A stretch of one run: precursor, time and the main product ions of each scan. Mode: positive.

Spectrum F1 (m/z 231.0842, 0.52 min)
(231.0831,100)
(173.1021,12)
(180.0394,12)
(160.9594,11)
(213.1477,10)
(195.0751,10)
(208.9529,9)
(151.0398,9)
(153.0585,9)
(171.1154,9)
(127.0423,8)
(186.1472,8)
(131.0857,7)
(215.0558,7)
(94.0657,7)
(172.0451,7)
(85.0291,6)
(146.9563,6)

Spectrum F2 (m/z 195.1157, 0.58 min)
(89.0601,100)
(133.0859,40)
(151.0992,21)
(107.0691,8)
(177.1133,8)
(131.0694,7)
(165.0287,7)
(86.0946,6)
(87.0816,6)
(179.0264,6)
(108.0819,6)
(155.0132,6)
(90.0705,6)
(124.0818,6)
(176.1046,6)
(150.0936,5)
(103.0396,5)
(146.9995,4)

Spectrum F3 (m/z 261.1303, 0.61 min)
(261.1320,100)
(158.0797,13)
(202.9906,11)
(86.0977,11)
(185.0424,11)
(219.0264,9)
(85.0264,8)
(98.9859,8)
(109.0258,8)
(127.0259,7)
(167.1045,7)
(194.0784,7)
(201.0244,7)
(242.0982,7)
(245.1205,7)
(103.0546,7)
(135.0403,7)
(210.0366,7)

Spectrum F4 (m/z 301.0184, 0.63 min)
(221.0592,100)
(186.0896,22)
(223.0553,15)
(222.0659,15)
(185.0845,11)
(299.1438,9)
(220.0521,7)
(169.0504,7)
(204.0283,6)
(204.0532,4)
(123.1181,4)
(266.1527,4)
(145.0455,4)
(185.1085,4)
(231.0509,4)
(184.0641,3)
(214.0538,3)
(239.0249,3)

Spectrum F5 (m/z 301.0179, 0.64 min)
(221.0610,100)
(186.0891,27)
(185.0820,16)
(301.0167,14)
(222.0644,10)
(204.0274,8)
(299.1476,7)
(169.0632,6)
(267.1016,6)
(299.0975,6)
(219.0469,5)
(184.0733,5)
(101.0608,5)
(132.0903,5)
(223.0562,5)
(267.0273,4)
(161.0586,4)
(100.0763,4)

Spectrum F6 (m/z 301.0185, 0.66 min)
(221.0586,100)
(186.0888,53)
(185.0850,22)
(187.0849,10)
(222.0609,10)
(223.0595,9)
(144.1003,7)
(204.0329,5)
(239.0969,5)
(231.1385,4)
(158.9666,4)
(281.1582,4)
(229.0239,4)
(299.1083,4)
(197.9934,4)
(229.0737,4)
(273.1089,4)
(167.0699,4)

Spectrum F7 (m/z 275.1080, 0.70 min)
(275.1098,100)
(259.1119,13)
(179.1049,8)
(197.0428,8)
(227.0061,8)
(104.0988,7)
(130.0826,7)
(139.0490,7)
(243.0531,7)
(149.1330,7)
(115.0845,6)
(242.0979,6)
(111.9591,6)
(137.0594,6)
(178.0969,6)
(181.0773,6)
(155.0639,5)
(216.0637,5)

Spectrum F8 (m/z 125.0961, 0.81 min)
(125.0946,100)
(107.0872,15)
(97.0654,13)
(97.0003,11)
(83.0515,10)
(114.0398,8)
(102.0117,7)
(105.0698,6)
(108.0771,5)

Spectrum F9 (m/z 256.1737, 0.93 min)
(239.1496,100)
(133.0826,27)
(240.1526,13)
(89.0588,11)
(177.1068,11)
(148.0593,6)
(239.0657,5)
(87.0455,5)
(154.0542,5)
(228.0785,4)
(198.0745,4)
(213.0642,4)
(237.0415,4)
(236.0250,4)
(123.1210,4)
(147.1104,4)
(171.0782,4)
(237.0723,4)

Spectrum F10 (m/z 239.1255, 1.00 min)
(133.0859,100)
(89.0617,52)
(177.1126,19)
(195.1222,11)
(90.0618,9)
(151.0960,9)
(196.1287,8)
(205.0726,7)
(209.9423,6)
(107.0740,6)
(83.0854,5)
(192.1096,5)
(220.0971,5)
(224.0789,5)
(134.0847,5)
(140.0327,5)
(98.0545,4)
(221.1389,4)

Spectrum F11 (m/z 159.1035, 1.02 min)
(141.0909,100)
(99.0792,22)
(97.0651,21)
(95.0844,14)
(114.1065,9)
(81.0711,7)
(106.9924,7)
(142.0878,7)
(159.1010,7)
(107.9994,6)
(97.0015,6)
(95.0457,6)
(113.0946,6)
(116.9753,5)
(141.0690,5)
(124.0851,5)
(98.0713,4)

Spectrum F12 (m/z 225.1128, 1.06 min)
(225.1100,100)
(209.1439,9)
(203.0320,7)
(166.0598,7)
(181.0799,5)
(193.0450,5)
(144.0432,5)
(218.9631,5)
(100.9491,4)
(210.0765,4)
(184.9716,4)
(180.0551,4)
(103.0531,3)
(210.0170,3)
(99.0425,3)
(139.0356,3)
(83.0841,3)

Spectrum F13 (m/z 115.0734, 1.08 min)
(98.0679,100)
(113.0934,43)
(79.0516,41)

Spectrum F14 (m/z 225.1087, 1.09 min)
(225.1123,100)
(209.1551,8)
(135.0503,6)
(163.1512,6)
(139.0220,6)
(78.9829,6)
(182.0528,6)
(183.1023,5)
(198.0620,5)
(132.0497,5)
(85.0673,5)
(139.9614,5)
(154.9414,5)
(174.9852,5)
(191.0383,5)
(207.0975,5)
(110.0674,5)
(207.1365,5)

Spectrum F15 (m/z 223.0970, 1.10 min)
(223.0943,100)
(164.0748,13)
(141.0926,10)
(183.0746,10)
(210.0399,10)
(84.9597,9)
(182.0791,9)
(187.0327,8)
(213.0697,8)
(92.0167,7)
(136.0794,7)
(201.0481,7)
(116.9337,7)
(221.0788,7)
(207.0824,7)
(81.0691,6)
(190.9577,6)
(205.0546,6)

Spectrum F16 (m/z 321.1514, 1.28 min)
(321.1499,100)
(303.1443,58)
(319.1337,21)
(280.1785,18)
(275.0895,13)
(304.1634,11)
(165.0908,10)
(277.1164,10)
(197.0594,10)
(242.0909,10)
(201.9852,9)
(86.0580,9)
(254.0738,9)
(106.0531,8)
(264.0408,8)
(287.0854,8)
(231.0704,7)
(149.1292,6)

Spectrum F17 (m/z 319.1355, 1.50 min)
(319.1370,100)
(303.1409,26)
(151.1021,12)
(166.0686,10)
(291.0822,10)
(317.1123,10)
(177.0511,9)
(301.1579,9)
(189.1207,8)
(193.0228,8)
(220.1036,8)
(86.0994,7)
(266.0919,7)
(121.0604,7)
(291.0445,7)
(304.1403,7)
(283.1794,7)
(97.0277,7)

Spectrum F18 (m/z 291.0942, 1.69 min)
(139.0386,100)
(123.0432,32)
(140.0422,18)
(207.0663,17)
(165.0591,16)
(124.0464,12)
(147.0432,11)
(161.0604,10)
(249.0784,9)
(151.0406,7)
(189.0503,6)
(137.0592,5)
(143.0465,5)
(179.0715,4)
(135.0459,4)
(169.0483,4)
(105.0348,3)
(123.0921,3)

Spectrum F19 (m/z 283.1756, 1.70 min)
(89.0598,100)
(283.1730,84)
(133.0847,67)
(177.1131,48)
(178.1158,12)
(134.0923,9)
(107.0732,8)
(239.1539,8)
(91.0769,7)
(117.0431,7)
(196.1219,6)
(225.1118,6)
(243.0650,6)
(221.1421,6)
(237.0197,6)
(257.9086,6)
(210.0729,6)
(223.0997,6)

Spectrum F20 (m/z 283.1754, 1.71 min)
(89.0600,100)
(283.1737,61)
(133.0852,61)
(177.1122,37)
(239.1537,8)
(90.0615,5)
(195.1226,5)
(275.1016,5)
(253.0864,5)
(134.0927,4)
(152.0393,4)
(134.1162,4)
(280.9305,4)
(217.0587,3)
(131.0654,3)
(153.0803,3)
(225.1212,3)
(237.0694,3)

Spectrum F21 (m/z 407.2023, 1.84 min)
(347.1669,100)
(348.1721,11)
(209.0776,7)
(213.0720,5)
(241.1297,5)
(405.1656,5)
(195.0624,4)
(399.6997,4)
(161.0584,4)
(237.0671,4)
(277.0756,4)
(163.0457,4)
(294.2017,4)
(311.0763,4)
(125.0615,4)
(151.0323,4)
(162.0664,3)
(349.1554,3)

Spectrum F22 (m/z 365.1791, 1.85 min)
(365.1800,100)
(347.1678,55)
(324.2004,43)
(167.0701,19)
(325.2001,17)
(215.0828,14)
(267.1699,13)
(280.2011,13)
(348.1602,11)
(208.0291,10)
(163.0721,10)
(119.0860,9)
(220.9639,9)
(241.0402,9)
(358.6906,9)
(340.1636,9)
(347.2710,9)
(199.0776,8)

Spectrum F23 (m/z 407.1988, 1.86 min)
(347.1677,100)
(209.0762,16)
(348.1719,15)
(407.1928,9)
(223.0962,8)
(231.0676,6)
(168.0340,6)
(191.0006,6)
(225.1197,5)
(345.1548,5)
(231.9752,5)
(154.9958,5)
(147.0489,4)
(151.0376,4)
(309.9479,4)
(314.6802,4)
(263.0871,4)
(333.1489,4)

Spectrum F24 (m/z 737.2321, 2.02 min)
(498.1484,100)
(498.6513,60)
(185.0838,23)
(501.1585,19)
(499.1512,11)
(243.1582,7)
(494.6799,7)
(387.1059,6)
(186.0856,6)
(351.1029,6)
(517.1278,6)
(197.0860,5)
(287.0450,5)
(503.1649,4)
(732.4306,4)
(533.0948,4)
(225.0461,4)
(433.1286,4)

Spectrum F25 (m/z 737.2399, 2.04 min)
(498.1495,100)
(517.1198,27)
(185.0820,18)
(501.1640,18)
(499.6540,12)
(500.1509,11)
(351.0996,11)
(499.1472,11)
(313.0572,10)
(269.0646,8)
(247.0696,8)
(535.1747,7)
(139.0829,7)
(211.1271,6)
(353.0963,6)
(404.1346,6)
(193.0412,6)
(340.1031,6)

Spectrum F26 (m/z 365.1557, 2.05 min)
(365.1582,100)
(363.1615,90)
(305.1585,13)
(347.1709,13)
(287.1265,8)
(268.0725,7)
(233.0800,7)
(203.0907,7)
(303.0871,6)
(306.1418,6)
(223.0755,6)
(123.0401,5)
(211.0755,5)
(274.0681,5)
(159.0009,5)
(315.1772,5)
(347.2069,5)
(192.0406,5)

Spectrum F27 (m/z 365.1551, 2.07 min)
(363.1625,100)
(365.1602,50)
(197.1184,4)
(278.1273,4)
(320.6544,4)
(216.0125,3)
(155.0849,3)
(329.0978,3)
(169.0812,3)
(226.0780,3)
(158.9954,2)
(244.0299,2)
(283.1397,2)
(227.0607,2)
(284.0584,2)
(305.1554,2)
(315.0845,2)
(101.0601,2)

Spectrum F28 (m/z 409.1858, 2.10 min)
(409.1886,100)
(368.2280,26)
(391.1944,24)
(365.1474,11)
(278.1582,9)
(407.1882,8)
(225.0480,6)
(223.0956,6)
(225.1034,4)
(393.2083,4)
(237.0864,4)
(121.0676,3)
(386.0946,3)
(125.0947,3)
(391.3485,3)
(183.0743,3)
(335.1406,3)
(119.0376,3)

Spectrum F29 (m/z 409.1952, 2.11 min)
(409.1987,100)
(391.1927,25)
(368.2309,20)
(407.1846,11)
(392.1926,7)
(278.1683,6)
(237.1144,5)
(309.0923,4)
(225.1095,4)
(241.1321,3)
(391.0279,3)
(227.0511,3)
(245.0828,3)
(369.2276,3)
(201.0516,3)
(276.1391,3)
(203.1350,3)
(390.1618,3)

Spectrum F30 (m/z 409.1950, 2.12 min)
(409.2011,100)
(391.1954,39)
(407.1907,21)
(368.2314,13)
(278.1560,12)
(137.0589,5)
(223.0965,5)
(279.1656,5)
(309.2065,4)
(231.0764,4)
(392.1970,4)
(392.1758,3)
(267.0829,3)
(407.2309,3)
(267.1441,3)
(146.1174,3)
(169.0925,3)
(261.0674,3)

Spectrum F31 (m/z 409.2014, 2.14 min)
(409.2017,100)
(391.1933,49)
(407.1904,17)
(368.2300,12)
(278.1588,10)
(392.1968,7)
(347.1687,5)
(209.0807,5)
(273.0519,4)
(223.0926,3)
(192.0586,3)
(304.0085,3)
(197.1128,3)
(282.1957,3)
(234.0823,3)
(261.0689,3)
(265.1160,3)
(301.8162,3)

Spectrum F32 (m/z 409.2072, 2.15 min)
(407.1869,100)
(391.1951,76)
(392.2029,57)
(223.0923,37)
(239.1255,31)
(209.0746,29)
(278.1674,24)
(368.2334,22)
(85.0630,20)
(224.0935,19)
(229.1070,19)
(353.1972,19)
(285.1125,18)
(367.1483,18)
(137.0580,17)
(227.0877,17)
(391.0870,17)
(275.0345,16)

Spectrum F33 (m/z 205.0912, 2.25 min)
(205.0909,100)
(183.0770,18)
(161.0650,11)
(189.0427,6)
(145.0164,5)
(163.0291,5)
(181.0423,4)
(149.0891,3)
(100.9906,3)
(117.0687,2)
(203.0193,2)
(137.0621,2)
(162.0589,2)
(194.0878,2)
(185.0719,2)
(138.0472,2)
(118.0598,2)
(119.0038,2)

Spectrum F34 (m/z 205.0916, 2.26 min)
(205.0914,100)
(183.0784,11)
(161.0648,9)
(148.0553,3)
(145.0155,2)
(149.0928,2)
(189.0181,2)
(130.0580,1)
(187.0970,1)
(147.0079,1)
(162.0188,1)
(190.0756,1)
(126.0423,1)
(162.0614,1)
(195.0628,1)
(163.0243,1)
(185.0900,1)
(119.0061,1)

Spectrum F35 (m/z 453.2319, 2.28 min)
(453.2292,100)
(435.2183,31)
(451.2189,17)
(409.1794,15)
(412.2537,15)
(181.0496,8)
(283.1518,6)
(277.0919,6)
(312.1154,5)
(332.1598,4)
(407.1115,4)
(153.0562,3)
(345.0648,3)
(375.1705,3)
(414.0456,3)
(255.1699,3)
(281.1443,3)
(164.0950,3)

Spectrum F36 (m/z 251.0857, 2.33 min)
(151.0596,100)
(130.0881,87)
(237.0946,84)
(151.0312,81)
(193.0596,81)
(107.0844,78)
(222.1123,78)
(181.0497,72)
(227.9859,69)
(123.0816,66)
(177.0914,66)
(146.0958,62)
(141.0939,59)
(195.0646,59)
(197.1396,56)
(209.1155,56)
(173.0906,53)
(85.0128,50)

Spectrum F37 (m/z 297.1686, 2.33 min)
(297.1687,100)
(295.1464,14)
(193.1354,9)
(209.1287,9)
(203.0772,7)
(110.9765,7)
(99.0428,7)
(167.0697,7)
(191.1037,7)
(231.0707,7)
(135.0442,6)
(174.0759,6)
(193.1114,6)
(142.0954,6)
(151.0924,6)
(194.1277,6)
(125.0573,6)
(153.0310,6)

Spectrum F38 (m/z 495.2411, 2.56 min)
(495.2403,100)
(279.1354,16)
(151.0399,12)
(267.1526,10)
(251.1267,9)
(211.0756,9)
(493.2585,7)
(437.2372,6)
(295.1350,6)
(297.1531,6)
(267.1115,5)
(493.2271,5)
(281.1384,4)
(315.1531,4)
(435.2037,4)
(161.0961,3)
(186.0640,3)
(252.1291,3)

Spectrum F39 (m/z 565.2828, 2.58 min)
(565.2823,100)
(563.1347,10)
(323.1463,4)
(563.2034,2)
(321.1284,2)
(345.1425,2)
(181.0427,2)
(545.3026,2)
(247.1035,2)
(563.3120,2)
(307.1455,2)
(324.1268,2)
(151.0533,2)
(251.1245,2)
(281.1497,2)
(351.1298,1)
(365.1000,1)
(486.6937,1)

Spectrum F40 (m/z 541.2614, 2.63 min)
(539.2687,100)
(541.2630,48)
(181.0505,19)
(481.2663,10)
(283.1554,8)
(482.2629,5)
(343.1032,3)
(175.0841,3)
(521.2263,3)
(199.0612,3)
(281.1317,3)
(397.8404,3)
(269.1630,3)
(207.1015,2)
(329.1646,2)
(367.1541,2)
(223.0960,2)
(138.0353,2)

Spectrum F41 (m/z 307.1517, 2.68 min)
(307.1543,100)
(305.1474,10)
(99.0810,7)
(265.0673,6)
(289.1416,6)
(184.1352,6)
(164.0684,5)
(305.1076,5)
(133.0435,5)
(233.1541,5)
(99.0444,4)
(189.0945,4)
(131.0844,4)
(148.0854,4)
(223.0868,4)
(228.1192,4)
(139.0378,4)
(274.1489,4)

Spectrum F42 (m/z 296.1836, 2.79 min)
(89.0599,100)
(133.0857,88)
(102.0680,59)
(155.1000,34)
(146.0936,24)
(80.0552,23)
(177.1104,21)
(124.0800,18)
(221.1435,18)
(151.0389,16)
(156.1050,15)
(163.0773,15)
(142.0896,15)
(95.0560,14)
(230.0809,13)
(263.1076,12)
(134.0685,11)
(90.0648,10)

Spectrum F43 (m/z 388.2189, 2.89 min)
(327.1760,100)
(89.0600,85)
(133.0858,51)
(328.1900,35)
(145.0839,31)
(388.2214,27)
(101.0574,26)
(177.1148,25)
(203.1093,22)
(349.1798,22)
(386.2152,20)
(172.0897,19)
(129.0544,16)
(377.2214,14)
(163.0710,12)
(207.1232,12)
(124.0972,11)
(166.0895,11)

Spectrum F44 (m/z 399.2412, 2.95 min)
(133.0869,100)
(89.0595,99)
(177.1145,33)
(211.0943,26)
(397.2097,24)
(101.0595,19)
(383.1468,16)
(145.0850,16)
(167.0715,14)
(217.0842,13)
(90.0643,12)
(397.1348,10)
(233.1334,10)
(315.0841,9)
(343.1165,9)
(170.1041,9)
(236.1485,9)
(283.1711,8)

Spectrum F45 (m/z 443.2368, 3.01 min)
(443.2365,100)
(440.7313,19)
(432.2435,11)
(441.2325,8)
(440.2253,5)
(177.1099,4)
(166.0917,4)
(317.1674,4)
(134.0915,4)
(349.1848,4)
(101.0599,4)
(419.2274,3)
(172.0946,3)
(181.0918,3)
(291.1571,3)
(401.2049,3)
(281.0730,3)
(393.2141,3)

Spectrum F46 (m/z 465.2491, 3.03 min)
(465.2497,100)
(462.7421,18)
(462.2420,17)
(454.2560,10)
(89.0591,7)
(463.2383,4)
(133.0852,3)
(393.2114,3)
(437.2313,3)
(349.1824,3)
(449.2270,3)
(261.1291,2)
(291.1562,2)
(269.1501,2)
(410.2268,2)
(405.2154,2)
(251.0776,2)
(219.0602,2)

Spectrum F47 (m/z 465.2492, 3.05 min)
(465.2489,100)
(462.7440,18)
(462.2435,18)
(454.2526,8)
(89.0609,7)
(133.0856,6)
(463.2426,4)
(437.2318,4)
(440.2271,3)
(349.1813,3)
(393.2121,2)
(177.1183,2)
(269.1477,2)
(449.2454,2)
(203.1025,2)
(247.1354,2)
(405.2158,1)
(277.0932,1)

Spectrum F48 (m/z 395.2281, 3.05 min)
(133.0858,100)
(89.0598,97)
(188.1042,59)
(177.1113,52)
(144.0773,42)
(262.1553,41)
(166.0895,40)
(155.1016,27)
(393.2205,26)
(221.1393,23)
(232.1290,18)
(263.1552,13)
(283.1782,12)
(254.1492,12)
(210.1146,11)
(124.0815,10)
(102.0655,10)
(87.0431,9)

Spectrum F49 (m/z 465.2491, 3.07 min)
(465.2505,100)
(462.7463,16)
(462.2410,13)
(133.0855,11)
(463.2359,11)
(89.0590,11)
(454.2581,10)
(454.7683,7)
(145.0829,6)
(429.2461,4)
(437.2397,4)
(153.0861,4)
(166.0921,3)
(463.1955,3)
(235.1267,3)
(271.1588,3)
(305.1604,3)
(245.0652,3)

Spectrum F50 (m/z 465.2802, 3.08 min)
(133.0854,100)
(89.0594,84)
(177.1115,61)
(462.2382,54)
(454.2598,33)
(462.7410,31)
(327.2046,19)
(454.7599,18)
(463.2598,16)
(214.1289,14)
(221.1376,14)
(463.2353,14)
(283.1765,14)
(195.1208,11)
(101.0619,10)
(258.1589,9)
(335.1918,9)
(146.1045,9)

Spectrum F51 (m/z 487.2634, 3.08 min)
(487.2618,100)
(484.2527,29)
(484.7557,15)
(476.2684,13)
(133.0861,9)
(476.7737,7)
(485.2533,5)
(89.0624,5)
(393.2051,4)
(181.0442,4)
(481.2518,3)
(438.2447,3)
(405.2047,3)
(449.2281,3)
(335.1811,2)
(437.2344,2)
(177.1067,2)
(429.2529,2)

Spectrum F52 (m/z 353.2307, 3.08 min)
(353.2272,100)
(351.1883,25)
(335.2203,16)
(200.0601,11)
(245.1385,8)
(156.0119,8)
(237.1111,7)
(333.1785,7)
(130.0171,7)
(201.1174,7)
(99.0387,6)
(223.1343,5)
(263.1237,5)
(277.0848,5)
(238.1173,5)
(335.1433,5)
(209.1181,4)
(101.0576,4)

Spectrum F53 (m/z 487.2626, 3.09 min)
(487.2618,100)
(484.2515,22)
(484.7573,17)
(476.2741,11)
(133.0861,8)
(89.0606,7)
(485.2544,6)
(476.7756,5)
(437.2333,4)
(188.1026,3)
(393.2091,3)
(438.2404,2)
(225.1220,2)
(361.1889,2)
(462.2422,2)
(187.0970,2)
(269.1507,2)
(349.1877,2)

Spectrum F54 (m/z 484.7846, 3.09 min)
(89.0604,100)
(133.0870,65)
(476.2710,39)
(476.7712,37)
(483.2516,34)
(177.1133,28)
(465.2830,24)
(481.2639,16)
(247.1347,16)
(454.2666,16)
(437.2321,15)
(349.1805,14)
(393.2155,14)
(473.7951,14)
(313.1651,12)
(188.1042,12)
(269.1551,12)
(305.1643,12)

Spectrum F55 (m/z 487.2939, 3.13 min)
(133.0857,100)
(89.0602,95)
(177.1119,45)
(101.0596,19)
(145.0848,17)
(484.7573,12)
(155.0990,12)
(189.1110,12)
(484.2522,11)
(239.1499,11)
(371.2279,9)
(485.2743,8)
(134.0905,8)
(214.1290,8)
(485.2378,7)
(131.0658,7)
(236.1424,6)
(265.1668,6)

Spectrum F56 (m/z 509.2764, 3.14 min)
(509.2747,100)
(181.0483,27)
(506.2679,23)
(506.7692,12)
(507.2613,8)
(498.2837,8)
(133.0849,7)
(89.0593,6)
(498.7838,5)
(343.1045,4)
(177.1161,4)
(291.1601,3)
(437.2322,3)
(449.2316,3)
(199.0590,3)
(181.0960,2)
(405.2109,2)
(438.2702,2)

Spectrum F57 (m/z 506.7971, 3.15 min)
(181.0495,100)
(498.2861,86)
(133.0870,61)
(498.7833,38)
(89.0600,37)
(487.3002,29)
(505.2557,29)
(177.1132,28)
(188.1027,28)
(437.2391,25)
(496.3063,20)
(454.2662,19)
(207.0534,17)
(247.1336,16)
(343.1194,16)
(124.0797,15)
(137.0574,15)
(401.2292,15)

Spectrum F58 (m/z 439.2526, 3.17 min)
(89.0609,100)
(133.0844,88)
(166.0877,86)
(437.2465,65)
(188.1028,57)
(177.1137,55)
(437.2191,40)
(210.1136,33)
(144.0738,28)
(199.1231,25)
(221.1358,20)
(265.1599,19)
(437.1442,19)
(239.1476,16)
(254.1468,16)
(101.0612,13)
(232.1284,13)
(135.0926,12)

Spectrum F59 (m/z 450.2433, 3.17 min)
(450.2440,100)
(133.0858,9)
(188.1038,9)
(210.1153,8)
(448.2386,7)
(447.7299,7)
(89.0584,7)
(165.0875,4)
(175.0939,4)
(439.2535,4)
(435.2258,4)
(434.2545,4)
(206.0819,3)
(319.1112,3)
(415.2070,3)
(264.1488,3)
(361.1797,3)
(393.2281,3)

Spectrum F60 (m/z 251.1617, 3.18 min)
(251.1606,100)
(222.0708,6)
(151.0275,5)
(84.0443,5)
(181.8262,4)
(149.0640,4)
(89.0610,4)
(119.0212,4)
(134.1068,4)
(169.0203,4)
(215.1169,4)
(229.1202,4)
(186.0662,4)
(192.1085,4)
(210.0329,4)
(230.0497,4)
(153.1309,3)
(189.1258,3)
